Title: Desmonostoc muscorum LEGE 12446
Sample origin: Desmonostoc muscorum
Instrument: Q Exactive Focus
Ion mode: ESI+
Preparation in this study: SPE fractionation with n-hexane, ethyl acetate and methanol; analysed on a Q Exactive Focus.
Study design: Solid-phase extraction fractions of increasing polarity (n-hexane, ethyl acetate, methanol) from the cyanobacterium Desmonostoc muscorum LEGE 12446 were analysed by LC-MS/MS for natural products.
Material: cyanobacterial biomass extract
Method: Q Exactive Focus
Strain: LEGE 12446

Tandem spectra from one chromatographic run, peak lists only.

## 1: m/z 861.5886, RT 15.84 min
861.5874 999
584.2457 575
583.2960 401
582.2841 162
829.5560 38
538.2561 38
64.9166 31
816.5501 29
830.5703 17
537.2518 17

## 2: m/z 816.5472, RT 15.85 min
539.2652 999
816.5526 539
538.2566 485
537.2586 172
536.2676 114
59.9181 46
535.2654 45
723.7601 31
355.0695 30
746.7013 24
523.4810 24

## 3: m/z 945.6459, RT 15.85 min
945.6437 999
827.5461 653
828.5493 308
549.2496 178
667.3490 171
105.0718 50
668.3524 46
550.2551 36
666.3432 34
639.3552 33
91.9495 32
619.1638 23
799.5509 19
105.0637 16
111.1176 16
97.1020 15
92.0609 14
83.0862 14
621.1674 14
69.0708 14

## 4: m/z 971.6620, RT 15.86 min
971.6591 999
827.5463 619
828.5493 279
549.2495 141
107.9618 58
693.3651 55
91.9490 36
108.0733 34
550.2528 26
694.3586 18
92.0604 16
692.3527 14
799.5559 13
885.5501 13

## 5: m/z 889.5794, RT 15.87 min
611.2496 999
539.2654 612
593.2393 335
612.2534 260
540.2688 156
871.5358 156
538.2578 117
817.5599 112
594.2428 103
565.2446 98
567.2611 90
549.2488 89
566.2501 83
872.5395 71
67.9157 65
610.2435 64
818.5665 61
537.2507 40
550.2524 28
521.2582 25
503.2403 25
845.5547 24

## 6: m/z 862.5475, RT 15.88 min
584.2458 999
583.2996 388
585.2512 291
582.2836 152
816.5478 65
64.9165 48
830.5634 35
567.2516 33
829.5643 31

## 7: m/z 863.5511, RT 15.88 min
584.2444 999
585.2510 600
583.3073 141
586.2532 106
64.9167 52
567.2499 50
816.5591 47
582.2861 46
197.0804 29
65.0279 29
830.5670 26
817.5607 25
723.8535 24
566.2412 22

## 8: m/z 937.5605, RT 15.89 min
937.5598 999
659.2626 357
660.2656 82
658.2552 64
97.1018 10
877.5413 9
125.1324 8
69.0707 8
83.0863 8

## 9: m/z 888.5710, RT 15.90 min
611.2500 999
539.2655 573
593.2399 340
871.5348 167
817.5610 133
538.2572 121
549.2498 97
565.2454 84
567.2618 78
610.2417 60
566.2527 56
609.2697 52
67.9164 45
537.2501 37
591.2604 30
845.5511 28

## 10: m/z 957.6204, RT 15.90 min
957.6232 999
679.3247 513
680.3268 147
619.3031 114
620.3078 72
888.5631 57
898.6078 51
610.2683 41
852.6061 28
889.5688 27
678.3302 22
899.6106 19
827.5517 12
611.2767 12

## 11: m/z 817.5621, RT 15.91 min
817.5615 999
539.2645 405
538.2581 173
540.2678 84
90.9516 27
59.9181 17
537.2596 15
536.2738 11
764.7966 8

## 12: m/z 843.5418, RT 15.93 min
565.2446 999
503.2441 308
566.2479 288
504.2466 76
843.5422 55
521.2545 49
